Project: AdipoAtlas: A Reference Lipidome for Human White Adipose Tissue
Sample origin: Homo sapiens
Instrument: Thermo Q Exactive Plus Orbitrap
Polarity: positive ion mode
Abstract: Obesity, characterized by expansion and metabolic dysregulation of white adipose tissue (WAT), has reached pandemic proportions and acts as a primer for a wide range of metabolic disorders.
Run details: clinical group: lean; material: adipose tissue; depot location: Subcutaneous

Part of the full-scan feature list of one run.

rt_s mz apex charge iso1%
1292 823.717 1.9e6 - -
1296 848.812 3.3e6 - -
1296 848.736 2.6e6 - -
1297 853.725 2.3e7 - -
1297 549.488 6.7e6 1 33
1297 869.699 7.9e6 1 68
1297 921.712 1.9e6 - -
1298 848.810 5.0e6 1 56
1298 144.982 6.0e6 - -
1299 854.728 1.3e7 1 35
1299 848.715 2.0e6 - -
1299 212.190 2.3e6 - -
1300 158.027 1.9e7 - -
1301 577.519 1.9e6 - -
1303 102.128 5.2e7 - -
1304 874.829 2.7e6 1 69
1306 575.503 3.8e6 1 50
1307 874.749 2.1e6 - -
1309 141.000 5.8e6 - -
1309 875.833 2.1e6 - -
1309 849.816 1.9e6 - -
1310 158.027 2.0e7 - -
1310 215.089 1.8e6 - -
1312 214.084 1.7e6 - -
1313 924.801 7.9e7 1 66
1313 102.754 3.6e6 - -
1313 102.128 7.4e7 - -
1313 102.866 2.3e6 - -
1313 214.084 1.8e6 - -
1314 100.076 3.8e6 - -
1314 102.128 8.1e7 - -
1315 929.756 3.7e6 1 64
1315 874.829 2.6e6 - -
1316 950.816 2.0e7 - -
1316 141.000 5.6e6 - -
1316 215.089 2.0e6 - -
1317 848.812 2.1e6 - -
1318 102.128 8.8e7 - -
1318 216.085 1.1e7 - -
1318 198.185 9.8e6 - -
1318 951.820 1.4e7 1 39
1318 141.000 6.6e6 - -
1318 144.982 6.2e6 1 6
1319 158.027 2.0e7 - -
1319 216.085 1.1e7 - -
1319 874.829 2.3e6 - -
1321 102.128 8.1e7 - -
1322 144.982 5.2e6 - -
1322 218.694 1.7e6 - -
1323 100.076 3.3e6 - -
1323 214.084 1.7e6 - -
1324 158.027 1.9e7 1 7
1324 895.714 8.2e6 1 61
1324 810.754 2.7e6 1 61
1325 100.087 1.8e6 - -
1325 947.727 1.9e6 1 46
1326 874.728 2.2e6 1 71
1326 218.694 2.6e6 2 21
1326 100.198 1.9e6 - -
1327 879.740 2.7e7 1 62
1327 897.722 2.0e6 - -
1328 102.128 4.2e7 - -
1328 218.945 1.7e6 - -
1329 857.759 1.7e6 - -
1329 919.680 1.6e6 - -
1330 102.128 4.2e7 - -
1330 100.088 2.2e7 - -
1330 100.087 9.1e6 - -
1330 881.747 5.3e6 - -
1330 874.843 3.2e6 1 55
1330 100.310 4.6e6 - -
1330 900.846 2.7e6 1 90
1333 100.199 1.9e7 - -
1333 100.198 7.5e6 - -
1333 158.027 1.6e7 - -
1334 102.128 4.7e7 - -
1334 100.088 3.3e7 - -
1334 100.310 6.5e6 - -
1334 875.833 2.4e6 - -
1335 945.695 2.0e6 - -
1335 225.198 1.7e6 2 22
1336 100.199 2.0e7 - -
1336 100.311 6.4e6 - -
1336 601.519 2.5e6 - -
1337 100.198 7.9e6 - -
1337 158.027 1.9e7 1 7
1338 900.754 4.3e6 1 58
1338 214.085 1.8e6 - -
1338 906.759 1.3e7 1 36
1339 158.027 1.9e7 - -
1339 100.076 3.1e6 1 14
1339 215.089 2.1e6 - -
1339 874.830 3.3e6 - -
1340 102.128 8.0e7 - -
1340 905.756 2.1e7 - -
1341 100.088 2.6e7 - -
1341 100.199 1.5e7 - -
1342 102.128 7.8e7 - -
1342 141.000 6.4e6 - -
1344 102.128 8.2e7 - -
1344 214.084 1.7e6 - -
1345 158.027 1.9e7 - -
1345 216.085 1.1e7 - -
1346 141.000 6.2e6 - -
1346 214.085 1.6e6 - -
1347 216.085 1.1e7 - -
1348 102.128 9.5e7 1 0
1348 215.089 2.1e6 - -
1348 952.822 2.1e6 - -
1348 100.199 9.8e6 - -
1348 125.986 1.6e6 - -
1350 100.088 1.4e7 - -
1350 198.185 1.1e7 - -
1350 950.816 8.7e6 1 75
1350 159.011 1.8e6 - -
1351 144.982 6.8e6 - -
1351 214.085 1.6e6 - -
1352 216.085 1.2e7 - -
1352 922.733 4.9e6 - -
1352 103.956 1.8e6 - -
1353 146.980 3.7e6 - -
1354 158.027 2.2e7 - -
1355 810.754 7.9e6 1 52
1355 100.199 6.7e6 - -
1355 214.095 1.8e6 - -
1355 921.730 6.6e6 - -
1356 144.982 7.1e6 - -
1357 215.089 2.1e6 - -
1357 214.084 1.8e6 - -
1358 158.027 2.4e7 - -
1358 216.085 1.3e7 - -
1358 141.000 6.8e6 - -
1358 842.728 2.0e6 - -
1359 144.982 7.6e6 - -
1359 103.956 2.0e6 - -
1359 839.779 1.9e6 - -
1360 836.770 4.9e7 1 57
1360 100.087 3.7e6 - -
1360 100.088 9.4e6 - -
1360 841.725 3.2e6 - -
1360 102.978 2.4e6 - -
1362 103.090 1.7e6 - -
1362 100.076 4.0e6 - -
1363 863.789 6.7e7 - -
1363 865.795 4.3e6 1 18
1363 102.978 3.1e6 - -
1364 215.089 2.0e6 - -
1364 214.095 1.9e6 - -
1365 198.185 1.1e7 - -
1365 141.000 6.9e6 - -
1365 926.816 6.8e7 1 68
1365 864.792 2.1e7 - -
1365 100.088 6.9e6 - -
1365 103.090 2.1e6 - -
1366 867.741 7.5e6 1 62
1366 883.715 3.1e6 - -
1366 100.087 2.5e6 - -
1366 215.089 1.9e6 - -
1366 214.084 1.7e6 - -
1367 929.826 3.5e6 - -
1367 100.199 3.5e6 - -
1368 216.085 1.2e7 - -
1369 158.027 2.3e7 - -
1369 125.986 1.9e6 - -
1369 198.185 1.2e7 - -
1369 141.000 7.5e6 - -
1369 215.089 2.3e6 - -
1369 214.084 2.0e6 - -
1369 884.718 1.7e6 - -
1370 888.801 6.2e7 1 63
1370 103.956 2.2e6 - -
1370 214.085 1.9e6 - -
1371 893.756 6.2e6 1 64
1371 100.088 3.6e6 - -
1372 146.980 3.9e6 - -
1372 910.733 1.6e6 1 37
1373 158.027 2.5e7 1 7
1373 198.185 1.2e7 - -
1374 159.011 1.9e6 - -
1374 214.095 1.9e6 - -
1375 141.000 7.3e6 - -
1375 100.076 4.1e6 - -
1375 909.730 2.7e6 - -
1375 145.017 1.7e6 - -
1375 214.085 1.7e6 - -
1377 214.095 1.8e6 - -
1379 149.023 2.9e6 - -
1379 214.084 2.0e6 - -
1379 158.027 2.3e7 - -
1379 216.085 1.3e7 - -
1379 141.000 7.6e6 - -
1382 118.087 1.7e6 1 8
1382 141.000 7.4e6 - -
1383 198.185 1.3e7 - -
1384 158.027 2.3e7 - -
1385 214.084 2.4e6 - -
1385 146.980 4.2e6 - -
1385 214.085 2.1e6 - -
1386 144.982 9.3e6 - -
1386 125.986 1.8e6 - -
